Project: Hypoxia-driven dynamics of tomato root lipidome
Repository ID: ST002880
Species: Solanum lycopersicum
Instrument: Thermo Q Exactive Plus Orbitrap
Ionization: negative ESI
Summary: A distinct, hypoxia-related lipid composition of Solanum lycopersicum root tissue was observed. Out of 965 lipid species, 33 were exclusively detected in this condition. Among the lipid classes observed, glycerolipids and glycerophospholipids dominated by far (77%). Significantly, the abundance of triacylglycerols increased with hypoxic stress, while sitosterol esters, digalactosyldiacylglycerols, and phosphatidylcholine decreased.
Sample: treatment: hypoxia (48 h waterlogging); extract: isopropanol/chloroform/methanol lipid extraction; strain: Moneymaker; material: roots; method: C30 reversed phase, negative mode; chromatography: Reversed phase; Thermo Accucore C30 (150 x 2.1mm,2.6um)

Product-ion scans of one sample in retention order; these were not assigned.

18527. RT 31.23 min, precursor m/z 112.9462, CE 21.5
68.9942: 100%

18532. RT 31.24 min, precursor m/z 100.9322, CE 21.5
100.9322: 100%; 83.9460: 3%; 83.8983: 2%; 57.0330: 2%

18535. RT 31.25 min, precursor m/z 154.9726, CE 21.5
112.9842: 100%; 68.9942: 18%; 60.9856: 26%; 58.9900: 11%

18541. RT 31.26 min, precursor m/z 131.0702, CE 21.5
131.0701: 69%; 113.9250: 34%; 113.0231: 14%; 87.0437: 100%; 85.0642: 23%; 70.9938: 10%; 69.0329: 12%; 65.8968: 9%

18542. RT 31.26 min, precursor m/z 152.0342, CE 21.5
152.0342: 100%; 122.0360: 4%; 113.0840: 2%; 108.0443: 5%; 85.9482: 2%; 78.9577: 3%

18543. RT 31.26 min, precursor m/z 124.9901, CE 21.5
124.9901: 86%; 105.0614: 9%; 97.0280: 9%; 96.9585: 100%; 73.0743: 8%; 65.9984: 8%

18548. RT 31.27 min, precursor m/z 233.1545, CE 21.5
233.1520: 100%; 201.9401: 14%; 201.8642: 3%; 200.9393: 13%; 200.8659: 4%; 188.9422: 6%; 159.8930: 4%; 159.0658: 3%; 158.8922: 4%; 157.8845: 3%; 138.9988: 38%; 137.0029: 2%; 112.9842: 12%; 97.0646: 2%

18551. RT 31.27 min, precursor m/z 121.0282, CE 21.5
121.0282: 100%; 97.2693: 2%; 94.0284: 4%; 83.4785: 2%; 78.5102: 2%; 71.8355: 2%; 70.8236: 10%; 68.5420: 2%; 65.3967: 2%; 62.2277: 2%; 62.2243: 2%

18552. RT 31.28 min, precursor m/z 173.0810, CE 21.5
173.0809: 100%; 129.8782: 6%; 129.0909: 6%; 129.0545: 5%; 112.9842: 12%; 111.0802: 62%; 111.0438: 3%; 78.9531: 3%; 76.9574: 5%; 59.0123: 7%

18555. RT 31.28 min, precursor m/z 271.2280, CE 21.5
271.2281: 94%; 177.8442: 9%; 112.9842: 100%; 68.9941: 4%

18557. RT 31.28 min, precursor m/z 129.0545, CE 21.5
129.0545: 40%; 101.0229: 38%; 85.0281: 100%; 71.0818: 71%; 63.0277: 21%; 61.9869: 21%; 60.0397: 17%

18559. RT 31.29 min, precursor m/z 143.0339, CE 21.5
143.0333: 60%; 113.9249: 100%; 99.0437: 86%; 75.0073: 56%; 64.0415: 50%; 61.9869: 78%

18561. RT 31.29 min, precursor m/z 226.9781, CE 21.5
112.9842: 100%; 68.9942: 8%

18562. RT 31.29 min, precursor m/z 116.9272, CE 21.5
116.9272: 100%; 100.9243: 1%; 99.9243: 9%; 73.0280: 5%; 71.0487: 1%

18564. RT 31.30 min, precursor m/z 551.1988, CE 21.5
112.9842: 100%; 69.3289: 6%; 68.9942: 12%

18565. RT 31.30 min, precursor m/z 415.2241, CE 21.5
411.4102: 81%; 377.9597: 100%; 375.1883: 84%; 233.1648: 96%; 219.2250: 85%; 82.0504: 79%; 60.9596: 83%; 54.0304: 68%

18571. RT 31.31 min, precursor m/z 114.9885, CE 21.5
114.9881: 12%; 99.9243: 37%; 98.0233: 5%; 97.9298: 9%; 71.0487: 5%; 71.0122: 8%; 68.9943: 100%

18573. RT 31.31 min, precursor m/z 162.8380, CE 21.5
162.8382: 100%; 119.0491: 10%; 118.9915: 8%; 61.9870: 3%

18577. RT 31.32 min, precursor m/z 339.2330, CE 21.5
339.2330: 100%; 163.1115: 4%

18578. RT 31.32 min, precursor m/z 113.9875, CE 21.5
113.9876: 17%; 69.9976: 90%; 69.8983: 14%; 68.9942: 100%; 59.0487: 8%

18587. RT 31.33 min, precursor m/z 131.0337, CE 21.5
131.0338: 32%; 113.9249: 28%; 87.0436: 100%; 85.8636: 9%; 85.0645: 23%

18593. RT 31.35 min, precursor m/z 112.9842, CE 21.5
112.9842: 10%; 68.9942: 100%

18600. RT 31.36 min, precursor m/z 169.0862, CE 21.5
169.0862: 56%; 134.8936: 5%; 125.0959: 100%; 125.0594: 11%; 97.0645: 11%; 71.0487: 7%

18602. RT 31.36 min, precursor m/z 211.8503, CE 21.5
211.8480: 17%; 180.8584: 43%; 179.8583: 100%; 118.9227: 4%

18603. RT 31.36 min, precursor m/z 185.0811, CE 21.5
185.0814: 56%; 156.8938: 100%; 141.0909: 86%; 140.8988: 58%; 125.0959: 31%; 121.8481: 6%; 113.0961: 7%; 66.0080: 6%

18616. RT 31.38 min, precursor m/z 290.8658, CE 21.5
258.8757: 100%; 164.8881: 10%

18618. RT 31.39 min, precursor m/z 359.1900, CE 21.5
302.9443: 29%; 295.1810: 50%; 233.1651: 100%; 206.9471: 30%; 195.1196: 31%; 124.9568: 28%; 112.9841: 52%; 54.9154: 23%; 50.9504: 25%

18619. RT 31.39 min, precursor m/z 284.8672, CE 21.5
252.8770: 100%; 158.8894: 10%; 112.9842: 11%

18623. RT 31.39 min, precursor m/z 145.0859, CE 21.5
145.0858: 26%; 116.9195: 10%; 115.9194: 100%; 101.9327: 4%; 101.0594: 27%; 100.9322: 36%; 99.9244: 5%; 99.0803: 21%; 83.0487: 30%

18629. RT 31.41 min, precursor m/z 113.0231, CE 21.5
68.9942: 100%

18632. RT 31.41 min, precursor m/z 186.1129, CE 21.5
186.1127: 100%; 158.8921: 13%; 143.0697: 2%; 142.8972: 9%; 125.0959: 56%; 112.9837: 2%

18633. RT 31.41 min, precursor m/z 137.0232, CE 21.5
137.0232: 100%; 108.0203: 19%; 93.0445: 21%; 93.0331: 98%

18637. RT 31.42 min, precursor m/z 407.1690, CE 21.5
112.9842: 100%; 70.8469: 12%; 68.9942: 5%

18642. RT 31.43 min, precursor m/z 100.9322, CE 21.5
100.9320: 100%; 86.1070: 2%; 78.8808: 2%; 70.0231: 2%; 57.0329: 3%

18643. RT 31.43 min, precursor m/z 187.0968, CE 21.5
187.0968: 100%; 169.0865: 2%; 159.8927: 18%; 158.8921: 12%; 143.8978: 11%; 142.8969: 10%; 126.0990: 2%; 125.0958: 48%; 115.9200: 2%; 99.9243: 5%; 59.0124: 2%

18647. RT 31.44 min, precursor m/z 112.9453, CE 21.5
68.9942: 100%

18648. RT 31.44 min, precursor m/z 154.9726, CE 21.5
112.9842: 100%; 68.9942: 17%; 60.9856: 26%; 58.9899: 10%

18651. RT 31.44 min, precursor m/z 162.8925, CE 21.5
162.8925: 100%; 146.9503: 1%; 119.0489: 8%; 118.9916: 3%; 91.0206: 1%; 85.0253: 1%

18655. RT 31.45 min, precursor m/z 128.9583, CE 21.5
101.0228: 35%; 85.0280: 100%; 63.0137: 17%; 51.0548: 15%

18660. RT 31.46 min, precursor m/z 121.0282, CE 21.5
121.0282: 100%; 105.1323: 2%; 94.0284: 7%; 62.0443: 2%

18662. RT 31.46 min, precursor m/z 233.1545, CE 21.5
233.1518: 100%; 201.9402: 14%; 201.8640: 3%; 200.9395: 14%; 200.8658: 4%; 188.9419: 5%; 159.8929: 5%; 159.0651: 3%; 158.8927: 3%; 157.8842: 4%; 144.9510: 2%; 138.9988: 39%; 137.0030: 3%; 112.9842: 12%; 83.0488: 2%

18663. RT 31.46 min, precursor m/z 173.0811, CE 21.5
173.0810: 100%; 156.8940: 3%; 155.8857: 3%; 129.8780: 4%; 129.0908: 6%; 129.0545: 3%; 127.1113: 5%; 112.9839: 10%; 111.0801: 58%; 78.9531: 6%; 76.9573: 4%; 59.0122: 5%

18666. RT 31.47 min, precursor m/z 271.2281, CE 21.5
271.2279: 97%; 177.8442: 8%; 112.9842: 100%; 68.9943: 4%

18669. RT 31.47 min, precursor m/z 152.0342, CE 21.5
152.0342: 100%; 122.0359: 6%; 109.0644: 4%; 108.0443: 8%; 78.9576: 3%

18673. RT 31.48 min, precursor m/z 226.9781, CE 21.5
112.9842: 100%; 68.9942: 7%

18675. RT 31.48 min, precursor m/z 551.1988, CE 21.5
112.9842: 100%; 68.9942: 11%

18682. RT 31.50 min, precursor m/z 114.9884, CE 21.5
114.9882: 9%; 99.9243: 44%; 97.9299: 12%; 71.0487: 4%; 71.0121: 6%; 68.9942: 100%

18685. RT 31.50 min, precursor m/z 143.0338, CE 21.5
113.9249: 99%; 99.0436: 100%; 51.9241: 88%

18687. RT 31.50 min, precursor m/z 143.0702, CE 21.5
143.0702: 100%; 113.9252: 86%; 99.0438: 59%; 95.0386: 53%; 83.9180: 53%; 65.9157: 62%; 61.9868: 55%

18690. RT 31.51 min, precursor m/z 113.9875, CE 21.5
113.9876: 20%; 69.9976: 89%; 69.8968: 17%; 68.9942: 100%; 59.0487: 5%

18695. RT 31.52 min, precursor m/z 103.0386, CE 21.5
103.0384: 29%; 59.0486: 24%; 59.0123: 6%; 57.9882: 6%; 57.0331: 100%

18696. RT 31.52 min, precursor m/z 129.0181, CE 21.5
129.0179: 47%; 101.0228: 25%; 85.0280: 100%; 80.9575: 14%; 66.0753: 17%

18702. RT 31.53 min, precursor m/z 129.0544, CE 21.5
129.0537: 20%; 126.0949: 14%; 101.0230: 19%; 99.9715: 20%; 85.0279: 100%; 62.0735: 14%; 61.9867: 15%

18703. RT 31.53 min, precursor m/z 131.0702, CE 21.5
131.0699: 91%; 113.9248: 48%; 99.9242: 32%; 87.0437: 100%; 85.0644: 36%; 75.0272: 13%; 69.0331: 18%

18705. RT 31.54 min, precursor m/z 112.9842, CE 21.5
112.9842: 9%; 68.9942: 100%

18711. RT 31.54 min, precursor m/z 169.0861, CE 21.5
169.0863: 48%; 141.0906: 5%; 134.8646: 4%; 125.0958: 100%; 125.0594: 14%; 123.0807: 5%; 97.0645: 12%; 71.0487: 6%

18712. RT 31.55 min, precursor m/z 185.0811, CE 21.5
185.0809: 50%; 156.8938: 100%; 148.8650: 6%; 141.0909: 86%; 140.8986: 68%; 125.0959: 28%; 123.0803: 11%; 113.0958: 5%; 84.9708: 6%; 77.0545: 5%

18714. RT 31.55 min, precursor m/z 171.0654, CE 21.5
171.0652: 41%; 151.0496: 5%; 127.1113: 9%; 127.0753: 71%; 127.0388: 6%; 112.9843: 100%; 102.9552: 11%; 76.9560: 45%; 74.9604: 28%; 68.9942: 13%

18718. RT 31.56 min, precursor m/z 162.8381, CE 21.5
162.8382: 100%; 119.0489: 14%; 118.9913: 7%; 66.0047: 3%; 61.9867: 3%; 61.9163: 3%; 59.0613: 3%

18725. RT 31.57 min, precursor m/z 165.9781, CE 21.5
165.9781: 100%; 134.0054: 1%; 122.0604: 1%; 122.0315: 1%; 57.9744: 1%
